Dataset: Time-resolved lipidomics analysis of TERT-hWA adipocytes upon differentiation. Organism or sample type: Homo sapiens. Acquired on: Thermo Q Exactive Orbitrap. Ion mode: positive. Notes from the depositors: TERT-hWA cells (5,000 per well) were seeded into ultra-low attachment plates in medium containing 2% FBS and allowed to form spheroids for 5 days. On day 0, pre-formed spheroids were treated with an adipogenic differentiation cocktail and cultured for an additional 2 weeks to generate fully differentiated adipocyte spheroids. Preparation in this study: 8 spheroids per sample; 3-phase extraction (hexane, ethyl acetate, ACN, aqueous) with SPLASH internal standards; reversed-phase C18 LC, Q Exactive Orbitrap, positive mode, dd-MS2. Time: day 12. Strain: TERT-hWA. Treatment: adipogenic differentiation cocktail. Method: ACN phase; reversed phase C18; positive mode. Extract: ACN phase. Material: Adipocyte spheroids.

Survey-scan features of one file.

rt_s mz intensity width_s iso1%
989 328.248 4.1e4 32 -
995 647.560 7.6e4 13 -
995 319.285 4.1e4 37 -
995 536.879 3.9e4 38 -
995 381.341 3.8e4 24 -
995 279.180 3.7e4 72 -
997 439.872 4.1e4 43 -
997 479.394 3.5e4 21 -
1000 309.284 4.4e4 43 -
1000 562.818 3.5e4 35 -
1000 272.942 3.4e4 21 -
1005 536.804 4.3e4 96 -
1005 421.889 4.2e4 80 -
1005 427.847 4.0e4 13 -
1005 379.253 4.0e4 27 -
1008 399.178 6.6e4 856 -
1008 322.296 4.0e4 48 -
1008 507.860 3.6e4 19 -
1011 431.238 4.8e4 141 -
1011 375.214 3.9e4 16 -
1013 541.451 4.5e4 305 -
1013 954.756 4.1e4 69 -
1013 378.358 3.4e4 11 -
1016 920.312 1.2e5 11 89
1016 316.249 3.3e4 21 -
1021 320.244 4.3e4 96 -
1021 672.526 4.1e4 16 -
1021 568.325 3.7e4 24 -
1024 273.139 4.1e4 77 -
1024 337.163 4.0e4 24 -
1027 803.544 4.6e4 101 -
1029 1054.299 1.3e5 11 100
1029 441.211 4.0e4 21 -
1029 341.094 4.0e4 32 -
1032 626.213 5.5e4 240 -
1032 336.238 3.5e4 16 -
1035 341.194 4.2e4 80 -
1035 556.944 3.5e4 27 -
1037 555.177 4.4e4 91 -
1037 393.288 4.1e4 40 -
1037 298.246 4.0e4 29 -
1040 315.150 4.4e4 37 -
1040 272.942 4.0e4 32 -
1043 295.943 4.6e4 32 -
1043 631.810 3.7e4 19 -
1045 468.891 5.0e4 109 -
1045 342.300 3.9e4 24 -
1045 337.162 3.8e4 13 -
1045 276.119 3.5e4 34 -
1048 265.105 4.0e4 53 -
1048 322.296 3.9e4 53 -
1048 379.253 3.9e4 29 -
1053 427.847 4.8e4 35 -
1053 321.206 4.0e4 45 -
1056 309.284 5.2e4 144 -
1056 311.221 4.8e4 152 -
1056 462.147 4.5e4 66 -
1056 283.176 4.4e4 91 -
1056 384.348 4.0e4 24 -
1056 538.146 4.0e4 53 -
1056 406.329 4.0e4 27 -
1058 399.250 5.5e4 497 -
1058 279.121 4.3e4 42 -
1058 479.394 4.3e4 37 -
1058 357.204 4.2e4 32 -
1058 402.825 4.2e4 64 -
1058 285.169 4.0e4 32 -
1058 334.295 3.7e4 21 -
1061 504.861 4.8e4 51 -
1061 431.238 4.7e4 16 -
1061 625.850 4.3e4 24 -
1061 318.228 4.2e4 69 -
1066 448.291 4.8e4 146 -
1066 295.190 4.4e4 13 -
1066 672.526 4.2e4 45 -
1069 327.382 4.6e4 98 -
1069 470.813 4.3e4 37 -
1069 834.241 4.2e4 43 -
1072 375.214 5.5e4 168 -
1072 353.194 4.5e4 40 -
1072 337.163 4.2e4 35 -
1074 1130.317 1.4e5 11 -
1074 1128.318 1.1e5 13 98
1074 329.230 6.3e4 624 -
1074 613.184 5.3e4 112 -
1074 427.246 5.2e4 370 -
1074 1042.803 4.1e4 13 -
1074 674.775 3.8e4 29 -
1077 322.223 4.8e4 152 -
1077 427.847 4.4e4 11 -
1080 604.790 5.0e4 93 -
1085 369.298 4.5e4 40 -
1085 399.200 3.9e4 42 -
1085 631.810 3.7e4 27 -
1088 321.241 3.9e4 16 -
1088 688.521 3.8e4 27 -
1088 281.211 3.2e4 11 -
1090 305.172 4.1e4 61 -
1090 307.152 3.5e4 16 -
1093 326.254 4.5e4 64 -
1093 381.341 4.2e4 51 -
1096 316.175 5.3e4 382 -
1096 845.801 4.9e4 203 -
1098 495.834 4.5e4 48 -
1098 379.253 3.9e4 13 -
1101 823.679 7.2e4 11 -
1101 818.725 6.9e4 11 -
1101 563.822 4.1e4 45 -
1101 283.973 4.0e4 32 -
1104 264.929 9.0e4 882 -
1104 468.816 5.4e4 264 -
1104 300.254 4.8e4 64 -
1104 300.114 4.4e4 88 -
1104 357.204 4.1e4 32 -
1104 318.119 4.1e4 45 -
1107 321.206 4.3e4 32 -
1107 279.180 4.3e4 75 -
1109 797.664 8.2e4 11 -
1109 585.478 3.9e4 35 -
1112 792.709 7.4e4 13 -
1112 402.358 4.7e4 48 -
1112 421.889 4.5e4 107 -
1112 253.105 4.1e4 48 -
1112 295.190 3.9e4 61 -
1115 693.837 4.5e4 85 -
1117 750.794 1.1e5 723 -
1117 628.194 4.1e4 40 -
1117 855.829 4.0e4 13 -
1117 368.425 4.0e4 35 -
1120 489.877 5.0e4 102 -
1120 803.544 4.8e4 77 -
1120 330.264 4.8e4 85 -
1120 556.944 4.6e4 37 -
1123 557.864 3.5e4 32 -
1125 470.812 4.9e4 35 -
1125 462.147 4.8e4 32 -
1125 582.863 4.7e4 51 -
1125 263.163 3.8e4 21 -
1128 432.919 4.9e4 141 -
1128 563.822 4.7e4 35 -
1133 327.382 4.5e4 75 -
1133 358.854 4.4e4 32 -
1133 457.350 4.0e4 27 -
1133 464.294 3.9e4 21 -
1133 374.327 3.7e4 21 -
1136 954.756 5.3e4 99 -
1136 606.788 4.5e4 11 -
1136 344.186 4.0e4 53 -
1138 252.217 4.6e4 141 -
1138 301.163 4.3e4 43 -
1138 298.246 4.1e4 112 -
1141 321.241 4.5e4 45 -
1144 352.234 5.3e4 192 -
1144 295.943 5.2e4 102 -
1144 431.238 4.9e4 40 -
1144 625.850 4.1e4 43 -
1144 631.810 3.7e4 16 -
1146 344.035 4.7e4 120 -
1146 257.175 4.2e4 24 -
1146 538.164 4.2e4 29 -
1146 378.322 4.0e4 21 -
1149 273.139 4.9e4 72 -
1149 538.800 4.9e4 203 -
1149 439.872 4.4e4 160 -
1149 385.293 4.3e4 67 -
1149 286.274 4.1e4 27 -
1149 441.211 4.1e4 56 -
1149 279.193 3.9e4 45 -
1152 300.181 5.5e4 715 -
1152 279.121 4.8e4 99 -
1152 371.885 3.4e4 24 -
1157 336.238 4.7e4 19 -
1157 311.221 4.5e4 35 -
1160 328.248 4.7e4 43 -
1160 348.202 4.2e4 19 -
1163 787.842 6.3e4 685 -
1163 846.756 5.9e4 29 -
1163 613.184 4.1e4 43 -
1163 369.298 4.0e4 53 -
1165 838.839 1.5e5 829 -
1165 499.905 9.5e4 853 -
1168 341.267 4.6e4 130 -
1171 719.855 8.4e4 742 -
1171 964.786 7.5e4 824 -
1171 315.150 5.0e4 24 -
1171 310.201 4.8e4 168 -
1171 462.147 4.8e4 88 -
1171 855.829 4.3e4 53 -
1173 820.740 1.7e5 16 68
1173 332.916 6.3e4 662 -
1173 321.205 5.1e4 51 -
1173 321.240 5.1e4 72 -
1173 601.472 4.4e4 40 -
1176 304.212 4.8e4 131 -
1176 377.269 3.7e4 24 -
1179 700.628 1.1e5 21 -
1179 898.790 1.1e5 27 52
1179 794.724 6.2e4 21 -
1179 285.169 5.4e4 80 -
1179 538.800 4.4e4 58 -
